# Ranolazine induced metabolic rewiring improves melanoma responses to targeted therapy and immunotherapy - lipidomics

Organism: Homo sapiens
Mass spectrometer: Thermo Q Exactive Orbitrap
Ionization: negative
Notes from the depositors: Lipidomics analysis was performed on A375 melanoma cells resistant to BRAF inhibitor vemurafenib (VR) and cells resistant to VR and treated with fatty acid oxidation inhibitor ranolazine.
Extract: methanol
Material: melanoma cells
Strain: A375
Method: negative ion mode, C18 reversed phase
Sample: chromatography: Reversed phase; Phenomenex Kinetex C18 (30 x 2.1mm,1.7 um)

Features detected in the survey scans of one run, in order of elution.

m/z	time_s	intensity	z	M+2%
459.2230	217	5.7e4	-	-
550.5653	217	8.3e4	-	-
365.2188	217	7.5e4	-	-
491.2872	217	4.7e4	-	-
159.1178	218	1.4e5	-	-
641.5732	218	1.3e5	1	-
703.5985	218	9.0e4	-	-
163.0870	218	6.1e4	-	-
479.4835	218	5.4e4	-	-
223.1452	219	1.1e5	-	-
728.5189	219	1.0e5	-	-
269.1513	219	9.2e4	-	-
831.8186	219	8.1e4	1	-
178.0981	219	4.5e4	-	-
736.6837	220	8.2e4	-	-
830.5941	220	4.7e4	-	-
791.5662	220	4.1e4	-	-
363.2032	220	4.1e4	-	-
591.6094	220	1.6e5	1	-
694.6712	220	1.0e5	-	-
801.8083	221	1.3e5	1	-
157.0975	221	8.0e4	-	-
619.6412	222	1.3e5	1	-
873.8660	222	4.8e4	-	-
437.2403	222	3.0e4	-	-
739.6471	223	8.5e4	-	-
822.5727	223	5.0e4	-	-
519.2818	223	3.3e4	-	-
521.5311	223	2.8e4	-	-
634.6602	223	6.0e4	-	-
633.6570	225	1.0e5	-	-
239.1403	225	3.2e4	-	-
843.8558	226	9.9e4	1	-
153.8679	226	6.6e4	-	-
915.9143	226	3.9e4	-	-
165.0663	226	3.6e4	-	-
159.9781	226	3.2e4	-	-
399.1670	226	3.1e4	-	-
1009.7545	226	4.7e4	-	-
155.8649	226	4.1e4	-	-
1012.7261	226	3.6e4	-	-
1035.7711	227	5.3e4	-	-
961.7069	227	5.1e4	-	-
505.2671	227	3.4e4	-	-
319.1771	227	3.1e4	-	-
455.2659	227	3.1e4	-	-
661.6885	227	1.2e5	1	-
988.7272	227	7.9e4	-	-
985.7533	227	5.6e4	-	-
675.7041	228	1.2e5	1	-
1011.7686	228	9.3e4	1	-
1037.7845	228	8.8e4	1	-
1014.7412	228	7.9e4	-	-
987.7217	228	6.9e4	-	-
937.7084	228	6.4e4	1	-
886.9067	228	6.1e4	-	-
1013.7340	228	5.3e4	-	-
715.6118	228	4.8e4	-	-
957.9620	228	3.6e4	-	-
961.7531	228	4.4e4	-	-
990.7419	229	1.4e5	-	-
1016.7567	229	1.2e5	-	-
989.7348	229	1.1e5	-	-
987.7683	229	1.1e5	1	-
785.6719	229	9.3e4	-	-
963.7217	229	9.1e4	1	-
885.9032	229	8.7e4	-	-
913.7087	229	7.0e4	1	-
306.2020	229	4.1e4	-	-
207.1389	229	3.7e4	-	-
563.5784	229	3.1e4	-	-
1013.7839	229	1.4e5	1	-
127.0503	229	4.5e4	-	-
703.7354	230	1.1e5	1	-
1039.7998	230	1.0e5	1	-
1015.7486	230	8.7e4	-	-
1042.7718	230	7.6e4	1	-
261.1460	230	4.4e4	-	-
966.7419	230	1.5e5	-	-
965.7364	230	1.4e5	-	-
939.7229	230	1.4e5	1	-
963.7684	230	1.1e5	1	-
717.7513	230	9.8e4	1	-
927.9506	230	6.9e4	1	-
143.0454	230	5.2e4	-	-
989.7838	231	1.5e5	1	-
1015.7989	231	1.5e5	1	-
992.7568	231	1.4e5	1	-
1017.7638	231	1.2e5	1	-
786.6742	231	6.1e4	-	-
151.0869	231	5.3e4	-	-
505.2668	231	4.8e4	-	-
211.1450	231	4.7e4	-	-
794.5460	231	4.4e4	-	-
194.1184	231	3.8e4	-	-
137.0711	231	1.2e5	-	-
991.7486	231	1.2e5	-	-
1041.8147	231	1.1e5	1	-
915.7240	231	9.4e4	1	-
150.0665	231	8.6e4	-	-
